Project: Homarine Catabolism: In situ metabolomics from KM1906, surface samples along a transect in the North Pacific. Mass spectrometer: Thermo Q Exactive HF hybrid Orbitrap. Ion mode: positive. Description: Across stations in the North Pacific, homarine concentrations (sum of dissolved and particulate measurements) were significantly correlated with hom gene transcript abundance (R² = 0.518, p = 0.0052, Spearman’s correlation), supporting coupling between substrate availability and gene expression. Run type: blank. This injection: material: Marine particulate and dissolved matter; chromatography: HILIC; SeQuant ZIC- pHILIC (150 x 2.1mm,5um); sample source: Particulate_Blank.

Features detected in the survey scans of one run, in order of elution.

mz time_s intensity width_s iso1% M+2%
523.896 928 3.0e4 6 - -
217.007 929 4.6e4 73 - -
290.269 929 4.3e4 87 - -
126.067 929 3.1e4 17 - -
91.042 930 4.8e4 17 - -
236.074 930 3.9e4 29 - -
202.040 930 3.7e4 16 - -
60.067 930 3.0e4 13 - -
304.993 930 2.7e4 10 - -
100.087 930 2.7e4 18 - -
83.039 931 3.6e4 14 - -
354.978 931 3.3e4 14 - -
73.066 931 2.6e4 5 - -
160.023 932 4.1e4 42 - -
73.077 932 4.0e4 17 - -
101.028 932 3.8e4 8 - -
454.961 932 5.2e4 32 - -
109.102 932 4.8e4 34 - -
307.957 932 2.9e4 10 - -
161.013 932 2.6e4 7 - -
183.034 933 4.2e4 38 - -
453.975 933 3.6e4 7 - -
178.083 933 2.6e4 5 - -
159.008 934 3.2e4 17 - -
106.038 935 3.4e4 34 - -
455.961 935 3.4e4 10 - -
120.056 935 3.1e4 15 - -
198.185 935 2.9e4 6 - -
144.138 935 2.8e4 7 - -
143.011 936 1.0e5 232 - -
64.017 936 6.1e4 47 - -
142.048 936 4.3e4 7 - -
212.938 936 2.9e4 6 - -
123.112 937 3.2e4 16 - -
192.954 937 3.1e4 13 - -
89.108 937 2.9e4 16 - -
279.002 937 2.8e4 18 - -
95.019 938 3.7e4 15 - -
242.996 938 3.1e4 11 - -
192.062 938 3.1e4 25 - -
85.051 938 2.9e4 12 - -
229.072 939 4.2e4 6 - -
241.004 939 2.6e4 5 - -
88.051 940 3.7e4 16 - -
183.078 941 3.3e4 14 - -
98.985 942 3.5e4 19 - -
116.953 942 3.4e4 32 - -
213.972 942 3.1e4 14 - -
85.015 942 2.6e4 6 - -
336.123 942 4.8e4 25 - -
71.030 942 3.5e4 14 - -
73.066 942 2.9e4 8 - -
355.369 942 2.7e4 8 - -
216.095 943 6.9e4 16 - -
110.072 943 4.6e4 63 - -
184.075 943 4.1e4 82 - -
239.964 943 3.6e4 15 - -
130.086 943 3.4e4 9 - -
226.034 943 3.2e4 11 - -
115.059 943 2.8e4 12 - -
209.154 943 2.8e4 8 - -
143.040 943 2.8e4 14 - -
212.986 944 5.2e4 51 - -
105.034 944 4.5e4 44 - -
647.884 944 4.3e4 44 - -
212.938 944 3.5e4 31 - -
262.050 944 2.5e4 5 - -
192.954 945 4.1e4 29 - -
214.972 945 3.3e4 22 - -
201.001 945 3.0e4 23 - -
316.000 946 4.7e4 110 - -
278.995 946 3.9e4 13 - -
144.138 946 3.3e4 10 - -
167.062 946 3.0e4 11 - -
73.077 946 2.9e4 7 - -
97.001 946 2.8e4 18 - -
101.108 946 2.5e4 9 - -
153.091 946 2.4e4 8 - -
297.049 947 3.1e4 9 - -
241.999 947 2.8e4 16 - -
186.961 947 2.8e4 8 - -
340.348 947 2.7e4 6 - -
89.060 947 2.4e4 14 - -
396.970 948 9.4e4 192 - -
543.942 948 4.2e4 34 - -
649.884 948 3.4e4 34 - -
392.288 948 2.7e4 18 - -
116.071 949 4.3e4 80 - -
202.040 949 2.5e4 15 - -
98.978 950 4.8e4 20 - -
137.056 950 3.2e4 24 - -
412.948 950 2.8e4 12 - -
142.048 951 4.2e4 7 - -
229.016 951 3.9e4 13 - -
648.887 951 3.4e4 20 - -
188.924 951 3.0e4 15 - -
65.012 952 3.1e4 23 - -
302.998 952 3.0e4 5 - -
198.185 952 2.5e4 14 - -
125.071 952 1.0e5 84 - -
83.018 952 8.0e4 41 - -
142.123 952 4.1e4 13 - -
339.265 952 3.3e4 16 - -
140.016 952 3.3e4 17 - -
116.989 953 8.9e4 38 - -
497.919 953 3.3e4 17 - -
74.531 953 2.9e4 35 - -
120.973 954 4.5e4 19 - -
115.558 954 4.1e4 47 - -
262.050 954 3.8e4 10 - -
115.956 954 3.2e4 6 - -
236.074 954 2.9e4 14 - -
136.062 954 2.8e4 33 - -
503.913 955 3.8e4 38 - -
456.959 955 3.3e4 21 - -
161.013 955 3.1e4 5 - -
215.088 956 4.7e4 14 - -
99.971 956 2.8e4 30 - -
192.062 956 2.5e4 8 - -
289.984 957 3.3e4 14 - -
141.014 957 3.2e4 14 - -
83.039 958 5.2e4 5 - -
261.006 958 4.2e4 44 - -
105.045 958 4.0e4 87 - -
229.072 958 2.8e4 7 - -
90.092 959 4.5e4 50 - -
227.513 959 4.5e4 36 - -
91.042 959 4.1e4 25 - -
397.972 960 4.8e4 98 - -
103.551 960 3.6e4 16 - -
452.928 960 3.3e4 7 - -
199.181 960 3.3e4 24 - -
191.957 960 3.1e4 51 - -
171.138 960 3.0e4 14 - -
340.084 960 2.6e4 11 - -
327.001 961 3.9e4 27 - -
382.130 961 3.8e4 27 - -
226.034 961 3.5e4 22 - -
153.033 961 2.9e4 14 - -
178.023 962 3.3e4 5 - -
164.128 962 2.8e4 10 - -
95.025 962 9.8e4 43 - -
98.072 962 8.9e4 93 - -
159.008 962 4.0e4 13 - -
104.107 962 2.6e4 14 - -
271.275 963 4.1e4 109 - -
230.140 963 4.1e4 29 - -
297.049 963 3.6e4 8 - -
85.052 963 3.5e4 8 - -
126.067 963 3.3e4 18 - -
228.232 963 2.9e4 18 - -
502.915 964 4.4e4 51 - -
135.102 964 3.2e4 34 - -
248.170 964 2.5e4 9 - -
228.019 965 5.1e4 32 - -
85.077 965 4.1e4 14 - -
113.071 965 3.5e4 24 - -
104.050 965 2.8e4 14 - -
492.325 965 2.7e4 8 - -
360.181 966 4.0e4 59 - -
125.091 966 3.1e4 5 - -
74.033 967 4.1e4 15 - -
144.138 967 3.1e4 14 - -
122.097 968 3.4e4 14 - -
105.074 968 2.4e4 8 - -
208.127 968 2.4e4 13 - -
81.521 969 4.3e4 18 - -
183.994 969 3.4e4 24 - -
278.994 969 3.2e4 6 - -
236.074 969 2.7e4 6 - -
153.091 969 2.5e4 6 - -
86.097 970 3.2e4 6 - -
178.083 970 2.9e4 14 - -
130.933 971 9.5e4 161 - -
120.056 971 4.3e4 26 - -
84.056 971 4.0e4 18 - -
202.040 971 3.2e4 4 - -
85.051 971 4.4e4 19 - -
227.510 971 4.4e4 21 - -
214.972 971 3.5e4 13 - -
159.008 971 3.2e4 4 - -
289.000 971 2.6e4 6 - -
178.023 972 3.1e4 8 - -
339.265 972 2.9e4 15 - -
229.072 973 3.8e4 47 - -
152.036 974 2.7e4 5 - -
104.108 974 2.4e4 7 - -
97.077 975 3.5e4 42 - -
227.024 975 3.0e4 19 - -
302.998 975 2.7e4 7 - -
99.988 976 3.5e4 52 - -
236.074 976 3.5e4 25 - -
543.942 977 4.4e4 30 - -
130.086 977 3.7e4 22 - -
96.056 977 3.6e4 30 - -
229.199 977 3.5e4 13 - -
83.039 977 3.5e4 38 - -
228.232 977 2.7e4 14 - -
193.002 977 2.6e4 8 - -
131.118 978 4.3e4 41 - -
523.896 978 4.1e4 44 - -
123.498 978 2.6e4 5 - -
73.077 979 4.4e4 28 - -
222.966 979 4.3e4 24 - -
266.956 979 4.2e4 24 - -
202.040 979 3.3e4 23 - -
208.128 979 3.0e4 26 - -
74.531 979 2.9e4 8 - -
123.544 979 2.7e4 20 - -
91.030 980 4.4e4 64 - -
225.038 980 2.7e4 5 - -
125.082 980 2.5e4 13 - -
455.962 981 4.3e4 5 - -
230.140 981 3.7e4 13 - -
199.053 981 3.4e4 11 - -
88.051 981 3.0e4 34 - -
396.395 981 2.8e4 5 - -
179.054 981 4.3e4 59 - -
120.973 981 4.0e4 37 - -
289.984 981 3.6e4 15 - -
122.097 981 3.5e4 18 - -
102.029 981 3.0e4 16 - -
368.958 982 4.0e4 16 - -
312.041 982 3.4e4 17 - -
141.014 982 3.3e4 27 - -
242.996 982 3.1e4 66 - -
178.023 982 2.8e4 14 - -
215.164 983 2.9e4 7 - -
272.970 983 2.6e4 11 - -
164.128 984 4.8e4 17 - -
99.067 984 3.1e4 19 - -
98.097 984 3.1e4 16 - -
142.123 984 3.0e4 8 - -
171.138 984 2.7e4 14 - -
65.012 984 2.5e4 28 - -
279.159 985 7.4e4 54 - -
136.062 985 4.0e4 8 - -
498.917 985 3.0e4 8 - -
74.033 985 2.9e4 14 - -
626.910 985 2.7e4 15 - -
354.978 985 2.7e4 7 - -
497.919 986 3.2e4 15 - -
60.067 986 3.2e4 28 - -
89.108 986 2.8e4 7 - -
271.275 986 2.6e4 5 - -
98.990 986 2.5e4 25 - -
197.995 987 4.8e4 49 - -
104.050 987 4.4e4 24 - -
141.091 987 3.5e4 6 - -
247.961 987 3.2e4 19 - -
183.994 987 3.1e4 11 - -
339.264 987 2.9e4 28 - -
201.044 987 2.7e4 10 - -
214.972 988 3.6e4 23 - -
221.023 989 8.4e4 189 - -
648.885 989 3.2e4 15 - -
183.078 989 3.2e4 11 - -
360.181 989 2.9e4 7 - -
603.894 989 2.7e4 7 - -
243.017 991 4.2e4 58 - -
213.972 991 3.9e4 15 - -
412.948 991 3.2e4 9 - -
139.988 991 2.9e4 8 - -
304.992 991 2.9e4 7 - -
87.056 991 2.6e4 19 - -
216.095 991 5.9e4 38 - -
227.512 991 5.6e4 28 - -
241.155 991 5.0e4 56 - -
649.883 991 4.7e4 15 - -
327.001 991 4.1e4 26 - -
260.009 991 3.6e4 14 - -
199.181 991 3.1e4 8 - -
159.008 992 4.4e4 68 - -
178.082 992 2.6e4 13 - -
183.036 993 3.9e4 6 - -
109.102 993 3.5e4 31 - -
102.029 993 2.5e4 13 - -
142.048 994 5.1e4 45 - -
95.546 995 5.9e4 14 - -
503.913 995 4.6e4 14 - -
84.064 995 4.3e4 72 - -
143.040 995 3.1e4 26 - -
81.521 995 2.6e4 6 - -
137.056 995 2.5e4 13 - -
99.067 998 3.1e4 33 - -
248.170 998 2.6e4 14 - -
136.062 999 3.7e4 7 - -
123.394 999 3.5e4 41 - -
199.181 999 3.3e4 5 - -
73.066 1000 2.8e4 9 - -
162.985 1000 2.6e4 5 - -
227.509 1000 4.8e4 8 - -
212.938 1000 4.0e4 30 - -
271.275 1000 3.3e4 14 - -
97.001 1000 3.0e4 8 - -
208.967 1000 2.7e4 8 - -
99.988 1000 2.5e4 5 - -
492.324 1000 2.5e4 5 - -
89.060 1001 2.8e4 13 - -
74.033 1001 2.5e4 8 - -
102.536 1002 3.6e4 9 - -
543.942 1002 3.4e4 22 - -
289.984 1002 3.3e4 18 - -
523.896 1002 2.7e4 6 - -
336.326 1003 4.3e4 21 - -
144.031 1003 4.0e4 8 - -
211.097 1003 3.2e4 7 - -
234.185 1003 2.9e4 7 - -
228.019 1004 3.9e4 54 - -
360.181 1004 3.7e4 8 - -
183.033 1004 3.5e4 12 - -
212.165 1004 3.3e4 8 - -
183.078 1004 2.8e4 8 - -
329.964 1005 5.6e4 16 - -
225.038 1005 3.5e4 22 - -
271.974 1005 3.3e4 5 - -
98.990 1005 3.0e4 12 - -
412.948 1005 2.5e4 9 - -
312.041 1006 3.4e4 21 - -
229.199 1006 3.0e4 6 - -
603.894 1006 3.0e4 15 - -
198.185 1006 2.9e4 6 - -
126.021 1006 2.4e4 7 - -
392.288 1008 3.7e4 5 - -
230.140 1008 3.5e4 36 - -
239.964 1008 2.6e4 22 - -
453.975 1009 2.6e4 6 - -
304.993 1009 2.5e4 12 - -
192.062 1010 3.7e4 14 - -
123.394 1010 3.1e4 4 - -
223.021 1010 2.9e4 6 - -
492.324 1010 2.7e4 7 - -
183.994 1010 4.0e4 21 - -
141.014 1010 3.4e4 20 - -
74.531 1011 3.6e4 5 - -
137.056 1011 2.8e4 12 - -
312.016 1011 2.6e4 5 - -
109.101 1011 2.4e4 7 - -
115.095 1012 5.7e4 12 - -
145.028 1012 5.1e4 9 - -
382.130 1012 2.8e4 8 - -
229.016 1012 2.4e4 5 - -
96.056 1013 4.4e4 18 - -
85.052 1013 3.9e4 20 - -
121.966 1013 2.9e4 21 - -
214.972 1013 2.5e4 6 - -
110.072 1014 4.8e4 11 - -
243.017 1014 4.4e4 55 - -
183.078 1014 3.7e4 9 - -
339.264 1014 3.2e4 8 - -
98.985 1014 2.5e4 6 - -
271.275 1015 4.5e4 15 - -
160.023 1015 4.3e4 73 - -
120.056 1015 3.2e4 24 - -
112.062 1016 1.0e5 17 - -
183.035 1016 4.5e4 31 - -
178.023 1016 3.4e4 11 - -
498.917 1016 3.1e4 15 - -
536.166 1016 3.0e4 5 - -
308.990 1017 7.5e4 22 - -
97.077 1017 3.6e4 30 - -
208.967 1017 2.6e4 14 - -
99.056 1019 4.0e4 30 - -
371.992 1019 3.3e4 6 - -
169.122 1019 2.7e4 9 - -
106.038 1020 4.6e4 27 - -
131.118 1020 4.1e4 23 - -
141.114 1020 4.1e4 83 - -
297.049 1020 3.7e4 19 - -
126.066 1020 3.1e4 6 - -
142.123 1020 2.6e4 9 - -
647.884 1020 4.8e4 31 - -
350.017 1020 4.7e4 17 - -
171.138 1020 4.1e4 17 - -
88.051 1020 3.2e4 27 - -
222.024 1020 2.5e4 8 - -
397.972 1021 4.9e4 62 - -
229.072 1021 4.5e4 90 - -
105.074 1021 3.6e4 16 - -
289.984 1021 3.0e4 14 - -
353.981 1021 3.0e4 5 - -
392.288 1021 2.6e4 7 - -
605.894 1021 2.5e4 12 - -
228.232 1022 4.2e4 20 - -
84.056 1022 3.7e4 22 - -
126.021 1022 3.4e4 20 - -
65.012 1022 2.9e4 17 - -
73.077 1022 2.7e4 12 - -
103.956 1022 2.7e4 10 - -
95.019 1023 4.3e4 153 - -
159.975 1023 3.4e4 10 - -
123.543 1023 3.0e4 14 - -
224.988 1023 2.4e4 5 - -
214.972 1024 3.8e4 87 - -
191.957 1024 3.3e4 34 - -
179.054 1024 3.1e4 12 - -
208.127 1025 3.3e4 19 - -
153.033 1025 2.7e4 27 - -
97.001 1025 2.6e4 6 - -
312.016 1025 2.6e4 7 - -
